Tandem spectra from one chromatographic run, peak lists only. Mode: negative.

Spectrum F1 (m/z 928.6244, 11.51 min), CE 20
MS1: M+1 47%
(59.0138 9%)
(141.0163 100%)

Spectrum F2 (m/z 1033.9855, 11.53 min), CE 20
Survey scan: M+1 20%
(68.9966 9%)
(112.9852 100%)

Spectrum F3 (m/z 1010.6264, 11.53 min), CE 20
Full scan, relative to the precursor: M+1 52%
(59.0136 8%)
(141.0166 100%)
(223.0190 83%)

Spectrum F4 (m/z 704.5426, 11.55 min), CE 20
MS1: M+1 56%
(68.9962 10%)
(112.9848 100%)
(284.2698 4%)

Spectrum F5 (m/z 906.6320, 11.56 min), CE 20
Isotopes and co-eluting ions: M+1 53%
(61.9533 1%)
(79.9569 3%)
(112.9823 1%)
(116.9729 2%)
(118.9688 3%)
(131.0371 2%)
(263.8515 1%)
(371.8908 1%)
(391.6613 1%)
(393.7823 1%)
(407.2314 2%)
(407.4348 1%)
(505.1738 1%)
(614.2290 1%)
(746.4619 1%)
(900.7191 1%)
(904.3809 1%)
(906.6337 100%)

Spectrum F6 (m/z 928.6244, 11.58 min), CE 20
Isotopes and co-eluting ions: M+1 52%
(59.0128 6%)
(141.0164 100%)

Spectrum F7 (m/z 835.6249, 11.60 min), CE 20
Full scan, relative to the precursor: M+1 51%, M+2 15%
(61.9887 100%)
(835.6254 40%)

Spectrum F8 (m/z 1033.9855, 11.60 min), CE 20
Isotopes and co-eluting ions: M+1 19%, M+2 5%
(68.9956 10%)
(112.9851 100%)

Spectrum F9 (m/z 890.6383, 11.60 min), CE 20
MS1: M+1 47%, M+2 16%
(890.6404 100%)

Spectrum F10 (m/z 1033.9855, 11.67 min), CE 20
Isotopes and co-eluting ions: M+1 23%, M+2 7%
(68.9950 8%)
(112.9854 100%)

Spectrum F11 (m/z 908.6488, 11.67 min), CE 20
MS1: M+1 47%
(112.9896 1%)
(267.0277 1%)
(394.8515 1%)
(402.7632 1%)
(414.1090 1%)
(826.5614 1%)
(908.6504 100%)

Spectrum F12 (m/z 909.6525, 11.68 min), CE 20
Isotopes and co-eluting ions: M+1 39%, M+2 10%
(98.0254 1%)
(239.2395 1%)
(322.3047 1%)
(389.4015 1%)
(395.2590 1%)
(399.1372 1%)
(524.3391 1%)
(565.8975 1%)
(701.8965 1%)
(747.1437 1%)
(827.5511 1%)
(828.6114 1%)
(859.9216 1%)
(903.8473 1%)
(909.6521 100%)

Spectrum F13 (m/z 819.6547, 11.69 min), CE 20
(61.9887 100%)
(745.6212 44%)
(746.6251 5%)
(759.6439 6%)

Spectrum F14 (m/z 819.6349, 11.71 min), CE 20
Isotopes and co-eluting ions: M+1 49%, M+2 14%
(61.9887 100%)
(745.6214 20%)
(759.6458 6%)
(819.6299 14%)

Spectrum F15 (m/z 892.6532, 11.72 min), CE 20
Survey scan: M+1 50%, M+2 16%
(61.9871 1%)
(832.6212 1%)
(892.6545 100%)

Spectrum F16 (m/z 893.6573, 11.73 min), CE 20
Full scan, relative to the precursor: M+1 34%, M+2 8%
(80.9169 1%)
(330.9395 1%)
(420.9081 1%)
(638.2117 1%)
(811.5283 1%)
(811.6502 1%)
(812.6573 1%)
(833.6282 1%)
(893.6592 100%)

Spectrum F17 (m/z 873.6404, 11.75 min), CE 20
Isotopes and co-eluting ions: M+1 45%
(61.9886 100%)
(873.6398 31%)

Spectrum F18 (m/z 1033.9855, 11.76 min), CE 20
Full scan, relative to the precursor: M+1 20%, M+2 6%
(68.9949 11%)
(112.9852 100%)
(1033.9869 5%)

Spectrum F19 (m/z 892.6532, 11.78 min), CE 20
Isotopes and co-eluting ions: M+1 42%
(63.9930 2%)
(116.9724 1%)
(131.9453 1%)
(155.0461 1%)
(331.2558 1%)
(386.6734 3%)
(403.1624 1%)
(493.8010 1%)
(530.4439 1%)
(560.5685 1%)
(583.7499 1%)
(774.5378 1%)
(778.5661 1%)
(809.5566 1%)
(810.5654 1%)
(832.6274 2%)
(886.8266 1%)
(892.6542 100%)

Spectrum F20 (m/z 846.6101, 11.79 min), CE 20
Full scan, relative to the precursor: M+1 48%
(61.9886 100%)
(149.0438 5%)
(772.5854 28%)
(786.6445 18%)

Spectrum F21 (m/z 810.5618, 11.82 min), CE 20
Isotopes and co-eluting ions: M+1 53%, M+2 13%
(281.2488 14%)
(309.2780 6%)
(728.5594 100%)
(729.5613 13%)
(810.5629 46%)

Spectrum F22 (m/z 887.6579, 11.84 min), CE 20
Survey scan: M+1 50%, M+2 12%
(61.9885 100%)
(827.6738 9%)
(887.6564 32%)

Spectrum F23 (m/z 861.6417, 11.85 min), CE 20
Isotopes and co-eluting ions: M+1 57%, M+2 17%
(61.9887 100%)
(801.6520 10%)
(825.6634 11%)
(861.6406 88%)

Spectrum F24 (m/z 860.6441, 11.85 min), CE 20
(59.0133 5%)
(61.9883 26%)
(89.0252 3%)
(119.0339 2%)
(799.6468 6%)
(800.6520 47%)
(801.6633 2%)
(824.6624 16%)
(825.6669 3%)
(860.6384 100%)

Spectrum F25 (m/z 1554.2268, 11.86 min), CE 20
(115.0154 2%)
(135.8140 1%)
(179.5015 2%)
(281.2482 5%)
(282.6028 1%)
(396.5547 2%)
(642.6079 2%)
(643.6578 1%)
(669.2527 2%)
(681.9156 1%)
(728.5589 30%)
(729.5612 2%)
(754.5738 18%)
(1026.4685 2%)
(1062.2003 2%)
(1404.1532 2%)
(1554.2264 100%)

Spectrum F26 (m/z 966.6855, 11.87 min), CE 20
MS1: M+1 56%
(59.0146 7%)
(141.0165 50%)
(824.6586 33%)
(846.6427 100%)
(847.6453 16%)
(906.6630 31%)
(907.6653 8%)

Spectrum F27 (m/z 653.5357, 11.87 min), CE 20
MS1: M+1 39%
(59.0138 100%)

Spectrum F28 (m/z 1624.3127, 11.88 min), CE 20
(143.0312 5%)
(361.1545 6%)
(485.3313 6%)
(533.1609 5%)
(798.6469 55%)
(799.6412 7%)
(823.6077 4%)
(824.6607 100%)
(824.7391 6%)
(825.6633 8%)
(1481.7109 4%)
(1590.1770 8%)
(1624.3132 36%)

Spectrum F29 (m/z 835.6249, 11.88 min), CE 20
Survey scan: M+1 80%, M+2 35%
(265.9951 1%)
(267.0116 2%)
(283.2659 1%)
(309.2759 2%)
(418.0540 2%)
(482.5486 2%)
(567.1195 1%)
(618.5778 1%)
(619.5814 2%)
(712.8489 1%)
(754.5715 8%)
(760.5970 1%)
(775.3597 2%)
(794.6468 1%)
(798.6430 2%)
(798.6878 2%)
(799.6479 17%)
(835.6255 100%)

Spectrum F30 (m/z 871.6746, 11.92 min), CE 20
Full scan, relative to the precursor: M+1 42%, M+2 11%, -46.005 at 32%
(61.9887 100%)
(797.6531 80%)
(798.6547 9%)
(811.6747 24%)
(871.6824 18%)

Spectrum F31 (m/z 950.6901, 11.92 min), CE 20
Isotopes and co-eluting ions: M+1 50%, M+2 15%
(59.0137 15%)
(141.0162 100%)
(808.6671 8%)
(830.6476 13%)
(890.6658 19%)

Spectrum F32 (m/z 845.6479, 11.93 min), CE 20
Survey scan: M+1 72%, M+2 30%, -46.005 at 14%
(61.9884 33%)
(168.0425 4%)
(771.6409 17%)
(772.6427 5%)
(785.6589 5%)
(809.6679 2%)
(845.6464 100%)

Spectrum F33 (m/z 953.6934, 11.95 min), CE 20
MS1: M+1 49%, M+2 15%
(59.0132 15%)
(141.0158 100%)
(143.9919 8%)
(797.6490 13%)
(871.6868 6%)
(879.6585 9%)
(953.6929 12%)

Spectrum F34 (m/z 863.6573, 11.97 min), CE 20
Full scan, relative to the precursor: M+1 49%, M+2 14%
(61.9886 100%)
(803.6702 9%)
(863.6575 43%)

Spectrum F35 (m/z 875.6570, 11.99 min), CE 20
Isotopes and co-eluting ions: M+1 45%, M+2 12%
(61.9885 100%)
(801.6194 8%)
(875.6588 30%)

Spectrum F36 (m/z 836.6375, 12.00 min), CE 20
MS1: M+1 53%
(87.0070 1%)
(89.0225 2%)
(241.2106 1%)
(263.1857 1%)
(363.8686 2%)
(367.3943 1%)
(483.3121 1%)
(754.5809 1%)
(800.6035 2%)
(800.6609 21%)
(801.3119 1%)
(801.5654 1%)
(801.6653 2%)
(835.0285 2%)
(836.6386 100%)

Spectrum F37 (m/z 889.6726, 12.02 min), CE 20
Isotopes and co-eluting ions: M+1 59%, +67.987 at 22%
(61.9884 100%)
(78.9182 10%)
(89.0240 4%)
(509.7076 5%)
(675.1346 4%)
(797.1370 4%)
(807.6066 11%)
(829.6914 5%)
(889.6711 68%)

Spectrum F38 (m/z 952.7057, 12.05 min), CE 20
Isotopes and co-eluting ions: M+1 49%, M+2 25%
(141.0160 100%)
(319.2325 5%)
(810.6841 10%)
(832.6613 12%)
(892.6830 20%)

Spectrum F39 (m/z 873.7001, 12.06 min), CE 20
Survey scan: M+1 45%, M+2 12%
(61.9887 55%)
(799.6685 100%)
(800.6718 19%)
(813.6686 9%)
(873.6992 33%)

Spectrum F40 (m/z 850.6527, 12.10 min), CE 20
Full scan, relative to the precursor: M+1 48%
(89.0250 2%)
(101.0252 1%)
(165.8871 1%)
(271.8992 2%)
(354.2134 2%)
(356.6505 1%)
(373.0778 1%)
(417.7186 1%)
(437.8270 2%)
(502.9429 1%)
(523.0750 1%)
(687.3168 1%)
(792.2609 3%)
(814.6775 21%)
(815.6790 3%)
(850.6529 100%)

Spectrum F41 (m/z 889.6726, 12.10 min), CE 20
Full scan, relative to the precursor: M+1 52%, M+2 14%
(61.9888 100%)
(829.6852 6%)
(889.6737 34%)

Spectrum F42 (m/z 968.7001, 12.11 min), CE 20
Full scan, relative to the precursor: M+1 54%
(141.0157 44%)
(826.6750 32%)
(848.6575 100%)
(849.6606 13%)
(908.6782 34%)
(909.6779 6%)

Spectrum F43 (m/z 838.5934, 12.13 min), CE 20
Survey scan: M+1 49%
(309.2811 6%)
(311.2946 8%)
(756.5898 100%)
(757.5952 11%)
(838.5919 54%)

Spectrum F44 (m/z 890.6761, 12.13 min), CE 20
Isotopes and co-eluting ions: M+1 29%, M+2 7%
(61.9888 100%)
(890.6740 31%)

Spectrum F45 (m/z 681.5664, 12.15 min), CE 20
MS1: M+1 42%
(59.0139 100%)

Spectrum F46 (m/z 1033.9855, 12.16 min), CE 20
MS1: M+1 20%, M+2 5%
(68.9963 5%)
(112.9853 100%)

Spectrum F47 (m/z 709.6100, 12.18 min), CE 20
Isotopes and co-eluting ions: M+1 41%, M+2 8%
(61.9888 100%)
(649.6233 11%)

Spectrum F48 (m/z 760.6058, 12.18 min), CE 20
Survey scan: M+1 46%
(68.9959 7%)
(112.9850 100%)

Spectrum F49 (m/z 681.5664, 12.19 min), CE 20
(59.0139 100%)
(620.5989 5%)
(621.6008 87%)

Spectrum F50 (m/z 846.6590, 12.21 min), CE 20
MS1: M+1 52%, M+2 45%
(78.9594 2%)
(89.0186 1%)
(196.0989 3%)
(199.1351 2%)
(274.0175 1%)
(284.2644 1%)
(315.2568 2%)
(326.7056 2%)
(366.8085 2%)
(400.1308 1%)
(457.2397 2%)
(513.2428 1%)
(623.2878 2%)
(750.4818 2%)
(772.5851 2%)
(810.6803 3%)
(811.6838 1%)
(846.6583 100%)

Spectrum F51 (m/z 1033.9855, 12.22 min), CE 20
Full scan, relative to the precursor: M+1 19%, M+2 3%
(68.9953 6%)
(112.9854 100%)

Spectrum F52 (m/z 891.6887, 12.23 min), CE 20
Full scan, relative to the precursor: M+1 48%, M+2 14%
(61.9886 100%)
(831.6966 5%)
(891.6879 41%)

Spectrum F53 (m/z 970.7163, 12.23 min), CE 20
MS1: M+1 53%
(59.0126 5%)
(61.9877 10%)
(141.0170 65%)
(158.9749 4%)
(828.6921 31%)
(829.6990 6%)
(850.6729 100%)
(851.6773 19%)
(910.6948 44%)

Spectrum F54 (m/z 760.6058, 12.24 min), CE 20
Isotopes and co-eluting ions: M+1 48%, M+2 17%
(68.9962 5%)
(112.9851 100%)

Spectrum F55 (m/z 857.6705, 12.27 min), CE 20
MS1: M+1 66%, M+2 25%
(59.0132 19%)
(61.9874 12%)
(73.1034 7%)
(311.2933 15%)
(337.3098 100%)
(338.3137 8%)
(339.3245 13%)
(352.3257 6%)
(368.8945 8%)
(393.9359 7%)
(477.3423 47%)
(503.3594 14%)
(594.9955 6%)
(649.0101 6%)
(762.0165 6%)
(770.5682 6%)
(797.6544 33%)
(798.6519 15%)

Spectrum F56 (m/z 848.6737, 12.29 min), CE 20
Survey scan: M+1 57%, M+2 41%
(89.0229 3%)
(147.9722 2%)
(269.2466 2%)
(283.2624 1%)
(309.1718 1%)
(544.3663 2%)
(587.3704 3%)
(616.0384 1%)
(672.3846 1%)
(714.7418 2%)
(772.5281 1%)
(804.9257 1%)
(812.6944 3%)
(813.1096 1%)
(813.7042 1%)
(842.8937 1%)
(843.0073 1%)
(848.6743 100%)

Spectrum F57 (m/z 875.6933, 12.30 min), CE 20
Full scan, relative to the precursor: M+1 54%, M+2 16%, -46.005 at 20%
(61.9888 100%)
(815.7072 8%)
(875.6907 13%)

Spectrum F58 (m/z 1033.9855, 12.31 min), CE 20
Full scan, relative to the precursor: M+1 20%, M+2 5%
(68.9962 6%)
(112.9851 100%)
(1033.9790 4%)

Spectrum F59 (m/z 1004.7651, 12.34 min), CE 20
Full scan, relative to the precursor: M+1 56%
(61.9888 3%)
(141.0139 2%)
(237.0943 2%)
(255.2321 5%)
(303.2294 14%)
(395.1278 3%)
(498.9605 2%)
(572.3709 1%)
(596.9297 2%)
(758.9683 2%)
(801.5180 2%)
(818.9370 3%)
(820.9709 2%)
(840.0339 3%)
(840.6127 2%)
(848.7786 2%)
(968.9371 3%)
(1004.7656 100%)

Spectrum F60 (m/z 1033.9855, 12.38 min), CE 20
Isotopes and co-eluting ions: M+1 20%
(68.9949 8%)
(112.9853 100%)
(1033.9877 4%)

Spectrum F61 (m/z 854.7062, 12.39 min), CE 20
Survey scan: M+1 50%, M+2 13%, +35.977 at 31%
(41.9974 3%)
(101.0258 4%)
(141.0102 5%)
(161.0489 3%)
(203.0946 3%)
(403.9704 3%)
(484.5510 3%)
(496.8827 4%)
(565.0542 6%)
(647.0390 5%)
(674.6432 4%)
(675.6515 3%)
(715.1709 4%)
(772.9810 3%)
(794.5789 4%)
(810.8334 3%)
(845.4621 4%)
(854.7086 100%)

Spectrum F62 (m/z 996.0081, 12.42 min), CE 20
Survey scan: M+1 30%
(151.0155 40%)
(233.2915 14%)
(343.9325 20%)
(357.9313 45%)
(369.9498 15%)
(379.9344 27%)
(469.9439 80%)
(503.9591 37%)
(557.0447 14%)
(581.9568 100%)
(593.9735 42%)
(603.9575 79%)
(693.9705 74%)
(694.0092 13%)
(805.9850 80%)
(827.9985 28%)
(854.7115 17%)
(913.6738 13%)

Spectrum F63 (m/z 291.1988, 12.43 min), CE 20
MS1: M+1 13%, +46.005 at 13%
(61.9896 13%)
(79.9569 35%)
(87.0070 5%)
(127.0386 5%)
(201.0937 4%)
(205.1100 3%)
(206.1165 6%)
(209.0806 5%)
(264.1620 2%)
(277.3009 3%)
(283.0304 4%)
(291.1991 100%)

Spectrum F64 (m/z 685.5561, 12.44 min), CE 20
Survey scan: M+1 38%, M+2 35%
(57.9893 4%)
(59.0139 100%)
(60.0184 15%)
(61.9882 32%)
(141.0177 21%)
(238.1069 5%)
(258.9269 8%)
(275.9653 6%)
(297.1462 6%)
(324.9618 6%)
(422.9200 9%)
(445.1066 5%)
(470.6523 5%)
(494.1441 7%)
(656.1211 4%)
(668.4173 4%)

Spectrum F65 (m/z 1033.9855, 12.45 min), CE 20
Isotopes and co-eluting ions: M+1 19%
(68.9954 7%)
(112.9855 100%)
(1033.9838 6%)

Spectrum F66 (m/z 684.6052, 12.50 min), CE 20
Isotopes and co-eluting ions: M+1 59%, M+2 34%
(59.0138 100%)
(61.0165 31%)
(61.9867 22%)
(187.0761 13%)
(340.2025 15%)
(355.9691 14%)
(374.1998 20%)
(459.3467 21%)
(465.9387 19%)
(478.7180 18%)
(482.1367 14%)
(555.6848 12%)
(621.7782 13%)
(622.6152 13%)
(624.5917 27%)
(624.6248 14%)
(625.3735 40%)
(684.6075 85%)

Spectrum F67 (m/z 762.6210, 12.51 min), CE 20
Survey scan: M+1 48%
(68.9960 19%)
(112.9858 100%)

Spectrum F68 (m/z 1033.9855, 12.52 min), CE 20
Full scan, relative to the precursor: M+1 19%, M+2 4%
(68.9952 9%)
(112.9853 100%)
(1033.9830 5%)

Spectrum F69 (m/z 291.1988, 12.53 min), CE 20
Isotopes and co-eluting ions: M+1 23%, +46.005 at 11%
(43.9493 1%)
(59.0131 9%)
(61.9888 3%)
(79.9572 19%)
(80.9636 6%)
(102.9769 5%)
(141.0211 9%)
(155.8655 2%)
(186.0975 3%)
(200.1437 2%)
(291.1983 100%)

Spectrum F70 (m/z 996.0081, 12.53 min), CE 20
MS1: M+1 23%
(75.0082 14%)
(141.0179 22%)
(209.8550 10%)
(245.9137 29%)
(340.4133 11%)
(357.9283 65%)
(379.9292 15%)
(469.9447 93%)
(481.9588 16%)
(491.9516 11%)
(520.9344 12%)
(581.9573 100%)
(603.9598 48%)
(693.9686 40%)
(728.0010 13%)
(805.9850 38%)
(838.8358 10%)
(897.1841 13%)

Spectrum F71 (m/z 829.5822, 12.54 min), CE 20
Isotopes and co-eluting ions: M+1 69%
(68.9960 16%)
(112.9860 100%)
(141.0177 5%)
(553.1002 5%)

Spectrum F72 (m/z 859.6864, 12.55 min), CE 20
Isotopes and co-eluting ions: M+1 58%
(46.9046 21%)
(131.1010 19%)
(152.8434 13%)
(161.0459 34%)
(182.1316 26%)
(222.9868 13%)
(339.3233 75%)
(449.3100 21%)
(477.3415 100%)
(480.1851 16%)
(526.0596 15%)
(532.9443 14%)
(546.0764 29%)
(645.2536 14%)
(645.3772 19%)
(665.8775 13%)
(684.9684 18%)
(824.6572 42%)

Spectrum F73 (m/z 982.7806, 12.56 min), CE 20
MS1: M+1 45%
(59.0134 8%)
(61.9889 15%)
(110.1161 2%)
(255.2311 8%)
(281.2455 7%)
(442.2440 3%)
(537.1554 2%)
(619.7010 3%)
(702.9103 3%)
(718.5316 6%)
(720.0168 3%)
(805.9842 7%)
(806.9884 18%)
(807.9905 34%)
(808.9979 7%)
(922.3809 2%)
(968.2668 2%)
(982.7824 100%)

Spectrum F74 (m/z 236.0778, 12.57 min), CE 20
(48.9758 100%)
(63.9604 77%)
(79.9407 61%)
(100.0763 14%)
(114.0374 35%)
(128.1425 31%)
(132.0455 29%)
(202.1199 15%)
(206.8257 23%)
(218.0688 29%)

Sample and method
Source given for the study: Mesocricetus auratus
MS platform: Agilent 6545 QTOF
Run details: chromatography: Reversed phase; Agilent InfinityLab Poroshell 120 EC-C18 (100 x 3mm,2.7um); material: Brain
Data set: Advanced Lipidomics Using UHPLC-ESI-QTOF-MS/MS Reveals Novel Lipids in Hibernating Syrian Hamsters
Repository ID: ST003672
